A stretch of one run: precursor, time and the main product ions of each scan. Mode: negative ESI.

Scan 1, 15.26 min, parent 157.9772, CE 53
61.9883(100)
91.9927(8)
84.1358(6)
81.8207(6)
79.9161(5)

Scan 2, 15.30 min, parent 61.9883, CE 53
61.9883(100)

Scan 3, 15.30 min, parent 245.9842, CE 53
61.9883(100)

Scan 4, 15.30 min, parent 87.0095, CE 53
87.0094(100)
73.2941(28)
67.9140(27)
51.7322(22)

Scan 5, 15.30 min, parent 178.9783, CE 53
84.9913(100)
91.9930(12)
70.1251(6)
84.3903(6)
55.4259(6)
57.3793(5)

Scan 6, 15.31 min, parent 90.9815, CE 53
56.6908(100)
59.9831(97)
61.8589(94)
50.5613(89)
56.3703(88)

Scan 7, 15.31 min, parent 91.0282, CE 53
73.3066(100)
53.7832(98)
57.9404(94)
71.9295(92)
54.0609(82)

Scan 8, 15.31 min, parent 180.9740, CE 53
83.0256(100)
92.9208(79)
68.9956(42)
96.9612(31)
56.9748(21)

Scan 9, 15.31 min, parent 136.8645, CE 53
136.8643(100)
93.0354(22)
91.9921(15)
58.9162(9)
80.1020(9)

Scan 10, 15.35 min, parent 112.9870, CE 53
68.9959(100)
112.9870(4)

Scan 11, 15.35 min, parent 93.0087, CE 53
65.0147(100)
93.0104(92)
90.1594(46)
77.2757(38)
55.5804(37)

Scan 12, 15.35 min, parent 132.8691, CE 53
132.8694(100)
68.9958(79)
112.9870(12)
94.0708(3)
51.9796(3)

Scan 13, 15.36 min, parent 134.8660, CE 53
134.8668(100)
90.1556(4)
79.9043(3)
77.8133(3)
62.6351(3)
57.5003(3)
54.5893(3)
54.6429(3)
51.5200(3)
53.5982(2)

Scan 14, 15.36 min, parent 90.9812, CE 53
74.3440(100)
66.0160(93)
59.5467(93)

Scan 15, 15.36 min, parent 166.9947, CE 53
68.9958(100)
69.0095(26)
98.9572(23)
91.9923(17)

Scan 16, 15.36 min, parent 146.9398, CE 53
61.9883(100)

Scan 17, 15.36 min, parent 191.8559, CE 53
61.9884(100)
145.8637(55)
163.8738(35)
91.9905(27)
74.9781(16)
80.0178(16)

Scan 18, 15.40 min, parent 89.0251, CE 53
89.0252(100)
59.0138(8)
87.0098(5)
50.9008(3)

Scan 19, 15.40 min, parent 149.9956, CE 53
149.9962(100)
106.0061(50)
60.9934(34)
122.0937(32)
81.9667(30)

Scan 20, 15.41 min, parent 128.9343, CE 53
84.9438(100)
106.8068(11)
79.2480(11)
85.2316(10)
100.8960(10)
97.7610(9)
59.0266(9)

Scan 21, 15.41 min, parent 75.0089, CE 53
75.0090(100)
74.9768(4)

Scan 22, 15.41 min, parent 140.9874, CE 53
68.9959(100)
76.9704(40)
83.3811(34)
76.2708(33)
114.6014(31)
67.2638(29)

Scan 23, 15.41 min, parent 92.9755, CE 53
65.0149(100)
90.2544(70)
76.2479(60)
57.0440(60)

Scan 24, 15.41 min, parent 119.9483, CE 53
61.9884(100)
91.9888(11)
87.0762(6)
60.0088(5)
61.0442(5)

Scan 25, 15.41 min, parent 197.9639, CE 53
61.9883(100)
68.9958(30)
91.9908(9)
103.9777(8)
195.1142(4)

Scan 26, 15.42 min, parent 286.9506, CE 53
68.9959(100)
214.9148(20)
112.9869(10)
232.9246(5)
154.9485(5)
93.8748(4)
80.0585(3)

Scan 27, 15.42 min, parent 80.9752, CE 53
71.6092(100)
63.3411(92)

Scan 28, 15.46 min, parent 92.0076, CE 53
74.8935(100)
52.9838(92)
90.1252(91)
73.0845(77)

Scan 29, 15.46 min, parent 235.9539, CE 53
61.9883(100)

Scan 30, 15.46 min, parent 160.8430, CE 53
160.8435(100)
61.9883(21)
91.9930(11)
90.8851(9)

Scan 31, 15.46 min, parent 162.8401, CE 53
162.8408(100)
61.9885(36)
118.9942(31)
91.9922(26)
154.8902(11)
101.9074(10)
64.9931(10)
55.9796(9)

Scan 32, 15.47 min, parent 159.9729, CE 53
61.9884(100)
141.8694(6)
77.6717(3)
86.3253(3)

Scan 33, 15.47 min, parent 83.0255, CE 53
83.0256(100)
70.4022(6)
55.1549(5)
51.6123(5)

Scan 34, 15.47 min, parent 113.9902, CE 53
68.9958(100)
69.9992(85)
91.9902(33)
70.9523(9)

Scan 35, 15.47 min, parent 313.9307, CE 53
61.9883(100)
100.9269(4)
98.0492(4)
85.9129(4)
298.1648(4)
141.1151(4)
150.9703(4)
226.0677(4)
66.0800(3)

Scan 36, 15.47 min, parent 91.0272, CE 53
61.0038(100)
58.0855(99)
72.0461(98)
70.0082(91)
50.9427(91)
77.9888(86)
50.9521(86)
66.9306(86)
53.0007(83)
63.9831(80)
54.9391(76)

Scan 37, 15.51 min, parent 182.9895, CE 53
68.9958(100)
112.9870(29)

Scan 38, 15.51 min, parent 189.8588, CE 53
61.9883(100)
143.8665(46)
161.8770(33)
189.8602(4)

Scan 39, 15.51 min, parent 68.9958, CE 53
52.7187(100)
62.6083(86)
53.7968(74)
64.9483(74)
66.2363(73)
51.4007(71)
56.8186(65)

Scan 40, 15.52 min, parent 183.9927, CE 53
68.9958(100)
69.9992(52)
113.9902(21)
112.9870(11)
137.9067(5)
91.9889(4)

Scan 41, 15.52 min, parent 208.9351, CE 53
68.9959(100)
206.9565(27)
199.8105(26)
148.1481(21)
58.0187(20)

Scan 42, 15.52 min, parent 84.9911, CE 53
84.9912(100)
73.3763(12)
51.3946(12)
59.8822(10)
57.8610(10)
61.5646(9)

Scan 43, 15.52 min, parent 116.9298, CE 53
99.9268(100)
116.9297(41)
73.0299(8)
51.9833(6)

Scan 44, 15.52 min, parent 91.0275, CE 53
78.8216(100)
72.1673(95)
64.8006(93)
75.0410(87)
60.6251(83)
58.3301(83)

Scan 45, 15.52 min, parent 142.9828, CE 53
93.4500(100)
121.4951(94)
73.4182(83)
79.0008(83)
57.6641(79)
82.3929(77)
53.6432(68)

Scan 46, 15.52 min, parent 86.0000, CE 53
86.0002(100)
53.0534(16)

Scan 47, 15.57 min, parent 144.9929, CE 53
80.9962(100)
78.9661(89)
98.9728(83)
96.9771(28)
115.9221(28)
99.9271(24)

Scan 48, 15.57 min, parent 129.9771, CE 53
61.9884(100)

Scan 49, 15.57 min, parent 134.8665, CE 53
134.8668(100)
94.5714(3)
125.1774(3)
66.8046(3)
63.7932(3)
52.5839(3)
58.7526(2)

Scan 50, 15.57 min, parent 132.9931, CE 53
68.9959(100)
112.9871(20)
114.9361(5)

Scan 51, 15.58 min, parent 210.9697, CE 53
68.9959(100)
112.9870(17)
78.0292(9)
154.9483(8)

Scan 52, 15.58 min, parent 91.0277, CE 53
57.7863(100)
74.8894(90)
70.3197(85)

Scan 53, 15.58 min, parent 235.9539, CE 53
61.9884(100)
91.9923(9)
117.2728(5)
64.5671(4)
80.1339(4)

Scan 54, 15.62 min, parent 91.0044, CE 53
86.7039(100)
62.6187(94)
59.9755(89)
72.7324(81)
66.9972(79)
73.1343(79)
50.7032(73)

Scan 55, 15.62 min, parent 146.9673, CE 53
61.9883(100)

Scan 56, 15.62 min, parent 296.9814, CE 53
68.9959(100)
112.9873(17)
214.9149(6)
91.9892(3)

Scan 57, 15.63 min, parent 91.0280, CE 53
91.0311(100)
76.7919(79)
86.7034(66)
68.3267(64)
58.7654(58)

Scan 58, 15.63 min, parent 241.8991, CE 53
103.9215(100)
61.9883(31)
91.9917(4)
149.9141(4)
123.0406(3)

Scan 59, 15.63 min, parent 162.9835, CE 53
61.9884(100)
118.9941(83)
74.9379(33)
150.9977(32)
60.0701(27)

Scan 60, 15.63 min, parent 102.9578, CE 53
59.0138(100)
61.9883(55)
57.0346(30)

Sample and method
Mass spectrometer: Thermo Q Exactive Orbitrap
Run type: blank
Title: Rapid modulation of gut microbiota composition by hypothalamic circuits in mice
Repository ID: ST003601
